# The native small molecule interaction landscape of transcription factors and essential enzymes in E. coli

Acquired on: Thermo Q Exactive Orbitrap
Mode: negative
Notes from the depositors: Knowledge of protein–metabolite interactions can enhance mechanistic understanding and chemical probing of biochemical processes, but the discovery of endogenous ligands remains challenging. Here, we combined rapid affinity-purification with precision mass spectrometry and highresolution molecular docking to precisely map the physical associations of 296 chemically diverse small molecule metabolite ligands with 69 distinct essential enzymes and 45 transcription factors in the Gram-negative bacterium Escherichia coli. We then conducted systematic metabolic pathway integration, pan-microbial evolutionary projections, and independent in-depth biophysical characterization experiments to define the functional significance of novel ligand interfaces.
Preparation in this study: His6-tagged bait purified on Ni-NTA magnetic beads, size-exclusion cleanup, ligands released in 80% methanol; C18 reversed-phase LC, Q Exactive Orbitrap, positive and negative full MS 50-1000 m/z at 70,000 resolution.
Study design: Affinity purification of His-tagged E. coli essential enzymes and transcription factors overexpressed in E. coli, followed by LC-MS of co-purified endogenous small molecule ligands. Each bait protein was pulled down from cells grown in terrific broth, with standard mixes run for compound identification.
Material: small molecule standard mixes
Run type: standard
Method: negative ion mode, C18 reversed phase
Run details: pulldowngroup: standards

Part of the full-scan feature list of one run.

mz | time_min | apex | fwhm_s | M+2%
458.923 | 9.35 | 7.2e4 | 104 | -
642.825 | 9.35 | 6.8e4 | 12 | -
478.850 | 9.35 | 6.7e4 | 15 | -
549.524 | 9.35 | 6.6e4 | 8 | -
506.871 | 9.36 | 8.3e4 | 53 | -
397.331 | 9.36 | 7.2e4 | 11 | -
174.894 | 9.36 | 7.1e4 | 50 | -
788.773 | 9.36 | 6.3e4 | 12 | -
475.254 | 9.36 | 6.1e4 | 7 | -
479.482 | 9.36 | 5.3e4 | 11 | -
557.870 | 9.38 | 8.0e4 | 29 | -
271.227 | 9.38 | 7.7e4 | 22 | -
463.219 | 9.38 | 7.7e4 | 163 | -
249.951 | 9.38 | 7.4e4 | 51 | -
930.763 | 9.38 | 7.0e4 | 9 | -
829.603 | 9.38 | 7.0e4 | 7 | -
978.698 | 9.38 | 6.9e4 | 22 | -
494.502 | 9.38 | 5.9e4 | 10 | -
639.838 | 9.40 | 6.1e4 | 12 | -
547.312 | 9.41 | 6.3e4 | 12 | -
477.270 | 9.41 | 5.9e4 | 13 | -
724.800 | 9.41 | 5.4e4 | 8 | -
201.076 | 9.44 | 7.0e4 | 21 | -
690.775 | 9.46 | 7.0e4 | 30 | -
168.962 | 9.46 | 6.1e4 | 5 | -
386.194 | 9.46 | 5.5e4 | 10 | -
378.881 | 9.46 | 5.5e4 | 5 | -
283.118 | 9.46 | 5.3e4 | 8 | -
750.796 | 9.48 | 6.8e4 | 9 | -
944.743 | 9.48 | 6.6e4 | 12 | -
244.947 | 9.48 | 6.2e4 | 20 | -
519.280 | 9.48 | 6.0e4 | 10 | -
309.910 | 9.48 | 5.9e4 | 12 | -
870.733 | 9.49 | 7.7e4 | 33 | -
856.757 | 9.49 | 7.2e4 | 34 | -
217.107 | 9.49 | 6.3e4 | 10 | -
481.426 | 9.49 | 6.2e4 | 33 | -
566.877 | 9.49 | 5.7e4 | 4 | -
564.879 | 9.49 | 5.1e4 | 10 | -
523.276 | 9.51 | 8.0e4 | 154 | -
